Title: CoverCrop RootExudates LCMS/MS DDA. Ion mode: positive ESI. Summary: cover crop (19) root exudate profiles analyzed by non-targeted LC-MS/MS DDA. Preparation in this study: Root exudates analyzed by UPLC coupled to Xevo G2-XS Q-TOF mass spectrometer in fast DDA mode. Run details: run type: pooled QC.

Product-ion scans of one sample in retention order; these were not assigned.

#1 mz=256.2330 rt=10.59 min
{"peaks": [[81.067,1839],[102.092,5710],[105.074,1646],[109.071,2371],[116.105,8301],[116.114,10000],[130.123,4902],[131.134,2033],[133.100,1790],[144.144,3145]]}

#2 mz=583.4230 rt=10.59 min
{"peaks": [[89.058,6523],[89.063,4016],[103.050,1753],[113.132,3213],[133.081,7124],[133.088,10000],[177.111,2869],[378.235,2072],[460.204,6279],[460.225,1439]]}

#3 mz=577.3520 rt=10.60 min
{"peaks": [[275.133,6446],[275.261,8558],[291.285,6002],[449.196,10000]]}

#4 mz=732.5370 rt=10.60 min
{"peaks": [[89.061,3364],[117.092,1541],[133.088,10000],[177.113,5649],[213.223,1815],[221.133,1420],[257.252,2759],[301.277,2097],[715.524,5688],[716.532,3086]]}

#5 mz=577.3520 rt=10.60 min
{"peaks": [[273.073,7402],[299.249,10000],[322.980,6999],[391.084,9603],[513.288,7601],[536.311,7601],[555.357,8400],[559.341,7601]]}

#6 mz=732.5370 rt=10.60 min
{"peaks": [[89.060,3096],[133.087,10000],[177.113,6123],[221.141,1792],[257.248,2810],[258.255,1467],[301.270,2112],[301.284,1554],[715.522,6626],[716.513,1548]]}

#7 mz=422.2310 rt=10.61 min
{"peaks": [[85.102,784],[98.023,2625],[98.031,1398],[179.995,3274],[294.275,1152],[322.276,10000],[323.271,1350],[323.285,1202],[324.285,1342],[404.250,3303]]}

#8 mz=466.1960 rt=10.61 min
{"peaks": [[109.098,1968],[109.109,902],[224.942,2572],[224.951,2539],[340.255,1062],[341.263,743],[384.252,10000],[385.180,3839],[385.244,715],[385.261,1767]]}

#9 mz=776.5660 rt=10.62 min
{"peaks": [[89.061,2026],[133.084,2517],[133.092,1289],[177.108,1506],[257.259,1613],[301.279,1516],[759.549,1689],[759.571,2646],[760.536,1072],[776.577,10000]]}

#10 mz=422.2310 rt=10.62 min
{"peaks": [[71.088,581],[98.025,2537],[100.040,663],[179.997,3171],[294.282,1237],[322.275,10000],[323.276,1620],[324.295,1096],[340.293,732],[404.247,4617]]}

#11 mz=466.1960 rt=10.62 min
{"peaks": [[89.059,744],[95.087,479],[109.101,1278],[109.107,1253],[133.089,655],[224.946,5681],[340.261,1604],[384.252,10000],[385.175,1604],[385.255,1641]]}

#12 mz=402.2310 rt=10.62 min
{"peaks": [[100.041,2510],[189.169,2283],[225.167,2339],[229.074,2054],[240.180,1882],[251.072,1940],[335.221,2396],[362.223,2568],[366.416,10000],[384.290,2054]]}

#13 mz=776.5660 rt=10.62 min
{"peaks": [[85.108,1412],[89.058,1490],[133.089,5200],[175.100,1321],[177.115,2720],[257.246,2209],[301.275,1203],[759.542,2559],[760.545,1360],[776.566,10000]]}

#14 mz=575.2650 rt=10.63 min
{"peaks": [[455.338,10000]]}

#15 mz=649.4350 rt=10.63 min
{"peaks": [[133.088,5999],[261.224,7498],[323.212,7834],[400.345,5999],[467.351,7166],[586.232,10000],[587.422,5999],[588.260,6167],[592.258,6667],[633.455,9001]]}

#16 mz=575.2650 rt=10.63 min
{"peaks": [[455.337,10000]]}

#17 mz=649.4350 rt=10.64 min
{"peaks": [[184.068,6362],[228.142,9766],[265.170,6362],[287.243,7498],[368.765,6817],[481.197,8179],[481.255,7042],[509.394,6817],[577.826,7042],[609.189,10000]]}

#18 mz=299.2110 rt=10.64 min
{"peaks": [[69.072,2504],[81.071,2010],[93.072,4366],[95.087,4331],[123.124,2168],[125.135,1975],[173.100,1872],[176.113,10000],[243.114,1802],[257.134,2392]]}

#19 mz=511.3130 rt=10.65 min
{"peaks": [[157.067,2451],[168.112,2213],[276.075,2173],[311.300,4584],[312.299,10000],[337.177,1897],[389.171,2253],[423.794,2016],[453.796,2253],[471.318,2016]]}

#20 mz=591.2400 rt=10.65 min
{"peaks": [[126.064,9448],[133.092,6852],[180.140,6296],[295.240,5926],[352.163,6483],[381.267,10000],[518.316,9448],[551.395,6296],[556.526,8522],[574.357,6852]]}

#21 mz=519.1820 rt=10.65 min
{"peaks": [[175.141,3326],[232.068,2619],[271.210,3610],[344.198,4033],[397.134,7921],[397.147,10000],[421.298,2477],[438.158,2991],[463.173,5018],[479.303,2831]]}

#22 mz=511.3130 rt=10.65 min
{"peaks": [[179.088,3637],[179.845,3819],[312.297,4637],[331.138,4091],[347.168,4728],[382.198,7365],[389.161,7184],[466.209,7105],[467.220,4728],[471.317,10000]]}

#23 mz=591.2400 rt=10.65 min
{"peaks": [[278.129,7109],[301.184,6666],[352.057,7555],[383.155,7328],[422.453,7775],[462.119,6666],[463.274,10000],[492.736,9554],[512.295,7555],[545.381,7995]]}

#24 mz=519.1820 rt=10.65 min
{"peaks": [[339.292,1246],[389.051,1419],[395.126,2076],[397.131,10000],[419.270,2458],[438.171,2007],[464.176,1419],[501.204,1419],[502.334,1212],[511.416,2907]]}

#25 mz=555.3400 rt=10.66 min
{"peaks": [[59.053,10000],[99.123,3968],[177.116,5475],[286.221,3255],[332.281,6270],[488.202,8428],[488.220,3504],[511.993,3810],[514.319,3255],[522.967,6030]]}

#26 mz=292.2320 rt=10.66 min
{"peaks": [[95.059,3204],[95.089,3451],[137.133,2692],[168.080,2947],[208.116,2500],[222.132,3527],[223.077,2627],[235.141,10000],[263.136,4423],[263.162,3204]]}

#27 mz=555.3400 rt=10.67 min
{"peaks": [[71.094,8167],[95.050,7554],[170.209,7756],[281.182,8780],[325.190,9798],[430.247,8982],[488.199,10000],[501.359,8167],[527.375,7143],[545.866,9595]]}

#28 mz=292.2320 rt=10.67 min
{"peaks": [[95.095,5000],[121.100,9326],[210.100,5092],[210.199,5658],[220.118,4904],[235.139,9342],[236.243,4904],[248.141,10000],[249.154,7340],[277.088,7639]]}

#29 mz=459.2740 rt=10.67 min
{"peaks": [[101.070,3436],[164.186,3124],[175.115,7705],[201.167,3436],[273.181,3436],[399.352,10000],[417.252,4062],[419.238,3541],[441.184,3331],[442.443,3436]]}

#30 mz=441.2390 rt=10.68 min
{"peaks": [[110.036,316],[123.046,246],[124.049,349],[137.061,1766],[168.041,332],[182.056,597],[210.085,532],[272.073,366],[273.077,10000],[274.080,925]]}

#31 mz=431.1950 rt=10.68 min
{"peaks": [[91.056,7262],[215.164,10000],[259.144,9312],[260.111,5753],[390.241,6029],[391.213,4656],[391.265,6574],[391.302,5068],[395.215,4656],[413.228,8494]]}

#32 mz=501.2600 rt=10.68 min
{"peaks": [[295.169,2347],[329.171,1899],[333.146,1899],[348.164,1899],[379.169,10000],[397.175,1843],[422.821,2347],[443.189,2178],[455.301,2626],[461.274,2457]]}

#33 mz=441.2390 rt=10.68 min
{"peaks": [[110.037,522],[123.045,389],[124.050,477],[124.054,246],[137.056,1070],[137.065,776],[210.082,329],[272.070,548],[273.077,10000],[274.083,707]]}

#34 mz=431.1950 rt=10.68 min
{"peaks": [[90.985,5769],[164.018,5769],[194.166,4809],[273.092,5000],[276.251,6347],[390.225,10000],[413.198,6538],[414.201,5191],[414.966,5000],[415.284,5387]]}

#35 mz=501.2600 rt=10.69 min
{"peaks": [[90.054,1172],[107.093,2308],[164.130,1575],[292.217,1319],[378.242,1282],[379.165,10000],[403.158,1611],[422.682,1319],[461.233,2271],[484.245,1209]]}

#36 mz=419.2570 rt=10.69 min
{"peaks": [[109.063,5747],[109.071,6855],[110.072,3054],[113.099,3037],[127.074,3354],[141.092,9243],[159.050,5894],[187.043,7095],[201.167,3271],[387.257,10000]]}

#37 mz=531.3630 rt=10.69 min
{"peaks": [[81.033,5000],[125.080,10000],[159.080,7596],[239.258,6398],[278.151,8398],[313.198,5398],[330.216,5000],[362.181,6000],[504.676,5398],[513.363,8000]]}

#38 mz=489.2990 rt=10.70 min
{"peaks": [[117.089,8471],[249.221,4864],[311.043,5971],[353.278,8194],[361.272,5558],[425.210,5000],[430.321,6252],[448.170,7500],[471.302,10000],[483.151,5000]]}

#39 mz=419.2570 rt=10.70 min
{"peaks": [[81.073,1548],[109.064,9131],[141.089,6768],[141.099,3582],[159.048,2253],[187.041,2421],[187.099,1636],[327.247,1521],[379.201,1503],[387.259,10000]]}

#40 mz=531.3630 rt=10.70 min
{"peaks": [[123.084,7758],[222.131,5308],[243.155,6938],[296.191,5512],[354.249,5104],[415.330,10000],[455.246,5104],[492.282,6531],[505.290,6123],[515.473,7142]]}

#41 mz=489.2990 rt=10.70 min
{"peaks": [[220.202,8721],[221.157,5742],[273.192,3297],[327.282,10000],[366.796,8830],[406.244,6915],[448.235,7145],[449.249,3191],[454.307,3511],[471.308,4894]]}

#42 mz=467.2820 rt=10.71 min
{"peaks": [[89.058,776],[133.085,1087],[135.086,1183],[177.167,795],[271.166,718],[343.812,738],[362.857,893],[371.298,718],[385.178,10000],[386.185,4100]]}

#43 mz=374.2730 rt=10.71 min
{"peaks": [[111.046,3461],[123.128,6537],[159.118,6346],[173.100,3461],[195.042,3942],[292.266,3942],[329.261,3173],[333.223,10000],[334.217,4230],[374.270,7413]]}

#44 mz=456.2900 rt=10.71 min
{"peaks": [[109.099,2940],[135.126,3039],[142.129,3332],[149.098,6958],[233.231,3235],[275.117,10000],[371.240,3332],[403.394,3136],[415.294,5095],[456.295,4509]]}

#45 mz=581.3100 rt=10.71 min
{"peaks": [[67.058,1483],[101.060,1304],[194.105,1023],[353.125,1011],[357.228,1150],[413.290,1074],[434.264,1176],[435.273,10000],[436.271,1927],[436.292,1270]]}

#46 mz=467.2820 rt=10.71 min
{"peaks": [[97.105,491],[177.121,631],[189.031,631],[277.128,575],[301.088,491],[384.451,547],[385.181,10000],[386.177,884],[427.190,533]]}

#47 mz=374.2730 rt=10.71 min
{"peaks": [[155.073,3649],[209.968,3920],[256.947,5271],[263.154,3786],[293.147,4595],[333.187,3378],[333.228,10000],[334.217,4866],[334.239,5271],[359.085,3515]]}

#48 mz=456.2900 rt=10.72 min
{"peaks": [[259.133,2917],[273.177,2517],[275.097,2632],[275.109,5249],[275.121,10000],[345.156,5947],[399.313,3660],[415.298,3384],[416.282,3318],[429.293,2917]]}

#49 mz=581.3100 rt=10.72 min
{"peaks": [[165.111,2228],[169.049,1426],[196.146,1188],[276.931,980],[348.240,1277],[353.117,1158],[396.668,921],[435.254,1718],[435.275,10000],[520.454,1872]]}

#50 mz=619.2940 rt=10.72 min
{"peaks": [[321.235,4767],[387.199,4641],[499.360,10000],[559.989,6272],[597.398,4641]]}

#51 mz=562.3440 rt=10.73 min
{"peaks": [[260.166,6350],[270.112,8078],[337.287,10000],[383.342,9812],[390.913,7504],[435.716,6924],[453.180,8658],[482.282,7118],[488.224,8658],[538.669,6350]]}

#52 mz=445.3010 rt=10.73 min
{"peaks": [[95.085,5343],[175.107,3621],[340.149,3189],[348.305,3794],[364.190,4914],[399.316,3965],[400.324,3103],[404.236,5086],[409.264,3533],[445.304,10000]]}

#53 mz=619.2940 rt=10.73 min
{"peaks": [[478.397,10000],[539.352,5238]]}

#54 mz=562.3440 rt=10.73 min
{"peaks": [[175.033,5351],[284.083,5466],[378.389,6861],[383.332,9072],[385.175,5351],[504.096,5115],[505.297,10000],[521.280,6279],[545.273,6630],[552.324,4421]]}

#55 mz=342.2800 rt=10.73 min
{"peaks": [[201.174,5308],[211.089,2413],[243.243,2138],[258.132,2344],[272.253,2207],[281.140,2620],[300.196,3034],[301.078,6549],[301.271,2689],[342.278,10000]]}

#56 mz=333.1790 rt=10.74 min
{"peaks": [[146.063,4197],[149.041,3582],[155.085,3582],[165.135,5311],[188.142,5311],[201.996,3582],[217.114,3951],[288.271,4320],[293.281,4074],[315.233,10000]]}

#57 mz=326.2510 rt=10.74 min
{"peaks": [[104.050,1429],[200.149,2164],[253.106,2737],[254.186,1593],[256.068,1307],[267.121,1511],[281.136,2533],[285.116,1716],[310.170,3554],[326.250,10000]]}

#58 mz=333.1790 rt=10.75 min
{"peaks": [[71.090,5149],[144.085,4854],[190.075,4412],[193.196,8238],[197.142,10000],[203.088,4854],[277.099,7354],[289.120,5149],[292.257,5442],[315.240,5296]]}

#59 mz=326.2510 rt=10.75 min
{"peaks": [[146.084,2427],[170.103,2571],[221.138,2571],[239.086,3999],[253.106,2998],[253.156,2356],[267.124,10000],[285.107,7856],[295.159,2500],[310.172,2856]]}

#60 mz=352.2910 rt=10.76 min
{"peaks": [[67.059,2519],[79.057,6004],[81.073,10000],[95.086,5782],[107.080,3056],[109.100,7669],[133.101,2644],[137.138,3884],[249.148,2891],[311.249,5620]]}
